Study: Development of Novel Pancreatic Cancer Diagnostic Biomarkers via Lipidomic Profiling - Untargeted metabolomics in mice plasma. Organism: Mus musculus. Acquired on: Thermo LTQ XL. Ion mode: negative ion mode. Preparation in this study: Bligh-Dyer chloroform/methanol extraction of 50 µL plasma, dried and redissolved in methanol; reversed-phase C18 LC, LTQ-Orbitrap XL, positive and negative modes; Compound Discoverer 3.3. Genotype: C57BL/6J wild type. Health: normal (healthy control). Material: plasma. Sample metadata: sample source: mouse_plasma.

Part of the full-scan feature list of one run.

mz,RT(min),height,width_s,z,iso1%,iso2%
197.807,1.99,6.1e4,17,-,-,-
158.950,2.02,6.9e4,61,-,-,-
293.174,2.03,4.2e5,9,1,18,-
236.104,2.03,8.1e4,7,-,-,-
221.153,2.03,6.2e4,4,-,-,-
191.107,2.06,1.2e5,9,-,-,-
426.214,2.18,8.7e4,7,-,-,-
390.237,2.19,4.3e5,9,1,21,-
235.169,2.23,8.4e4,8,-,-,-
233.860,2.24,1.6e5,29,-,-,-
164.926,2.24,1.4e5,18,-,-,-
235.857,2.25,1.0e5,29,-,-,-
164.835,2.30,1.0e5,9,-,-,-
219.844,2.38,2.6e5,26,-,-,-
221.841,2.38,1.7e5,28,-,-,-
371.205,2.49,1.7e5,8,-,-,-
204.955,2.54,3.9e4,26,-,-,-
132.867,2.54,3.5e4,5,-,-,-
265.146,2.55,1.6e5,19,-,-,-
102.957,2.55,1.4e5,58,-,-,-
164.926,2.55,1.4e5,41,-,-,-
168.988,2.55,1.2e5,113,-,-,-
104.954,2.55,4.8e4,43,-,-,-
208.097,2.55,4.2e4,5,-,-,-
172.966,2.56,3.5e4,30,-,-,-
297.151,2.62,4.2e5,23,1,16,-
313.236,2.62,5.5e4,9,-,-,-
124.007,2.62,3.0e4,5,-,-,-
174.955,2.68,1.9e5,85,-,-,-
233.153,2.68,1.8e5,7,-,-,-
238.930,2.68,4.3e4,16,-,-,-
242.942,2.68,3.9e4,20,-,-,-
189.007,2.68,3.7e4,18,-,-,-
309.172,2.80,5.6e4,11,-,-,-
406.232,2.82,1.2e5,7,-,-,-
239.164,2.83,9.3e4,7,-,-,-
253.179,2.89,5.0e4,4,-,-,-
311.167,2.91,1.6e6,15,1,17,4
379.154,2.91,1.1e5,15,-,-,-
369.125,2.91,7.7e4,14,-,-,-
215.009,2.91,6.6e4,57,-,-,-
353.198,2.91,4.6e4,4,-,-,-
385.221,2.94,4.5e5,6,1,22,-
180.972,3.00,4.4e4,28,-,-,-
377.188,3.06,2.8e5,6,-,-,-
242.175,3.06,2.7e5,6,-,-,-
198.149,3.06,2.0e5,5,-,-,-
393.169,3.07,1.1e5,5,-,-,-
391.294,3.10,9.5e6,6,1,26,3
325.182,3.10,2.8e6,11,1,19,-
427.270,3.10,8.4e5,6,1,22,29
459.281,3.10,4.3e5,7,-,-,-
449.252,3.10,3.7e5,7,-,-,-
214.180,3.10,3.5e5,6,-,-,-
293.177,3.10,3.5e5,8,-,-,-
240.159,3.10,3.2e5,6,-,-,-
327.178,3.15,1.0e5,6,-,-,-
253.179,3.16,5.8e5,6,-,-,-
393.169,3.19,1.2e5,6,-,-,-
102.956,3.19,1.1e5,24,-,-,-
295.226,3.20,1.2e5,5,-,-,-
241.179,3.20,8.5e4,4,-,-,-
250.143,3.23,4.4e5,7,1,15,-
337.203,3.28,8.4e4,5,-,-,-
362.235,3.28,5.5e4,3,-,-,-
339.197,3.31,3.0e6,10,1,20,4
407.185,3.31,2.1e5,9,-,-,-
397.156,3.31,7.9e4,6,-,-,-
391.203,3.36,1.9e5,5,-,-,-
256.190,3.36,1.7e5,6,-,-,-
277.164,3.36,1.6e5,5,-,-,-
212.164,3.36,1.2e5,4,-,-,-
297.241,3.37,1.3e5,8,-,-,-
267.195,3.37,8.3e4,3,-,-,-
417.207,3.40,2.0e5,9,-,-,-
659.287,3.40,1.7e5,8,-,-,-
319.226,3.40,9.9e4,3,-,-,-
635.288,3.41,1.8e5,8,-,-,-
321.217,3.42,1.1e6,8,1,18,-
611.288,3.45,3.1e5,9,1,32,-
476.275,3.45,8.1e4,5,-,-,-
215.008,3.46,8.9e4,40,-,-,-
489.274,3.46,6.2e4,2,-,-,-
485.279,3.49,1.6e5,8,-,-,-
248.959,3.49,5.7e4,13,-,-,-
112.985,3.51,2.7e5,70,-,-,-
243.195,3.51,6.2e4,7,-,-,-
473.280,3.55,4.6e5,5,1,30,-
512.296,3.55,1.4e5,5,-,-,-
588.470,3.59,2.3e5,4,1,39,-
587.288,3.60,3.6e5,5,-,-,-
452.275,3.60,1.1e5,5,-,-,-
588.318,3.60,1.1e5,4,-,-,-
562.311,3.61,2.6e5,5,1,27,-
257.210,3.61,7.2e4,16,-,-,-
270.206,3.63,8.5e4,3,-,-,-
405.219,3.63,8.1e4,4,-,-,-
349.239,3.64,9.9e4,4,-,-,-
613.304,3.67,1.1e5,5,-,-,-
538.311,3.68,4.0e5,5,1,28,-
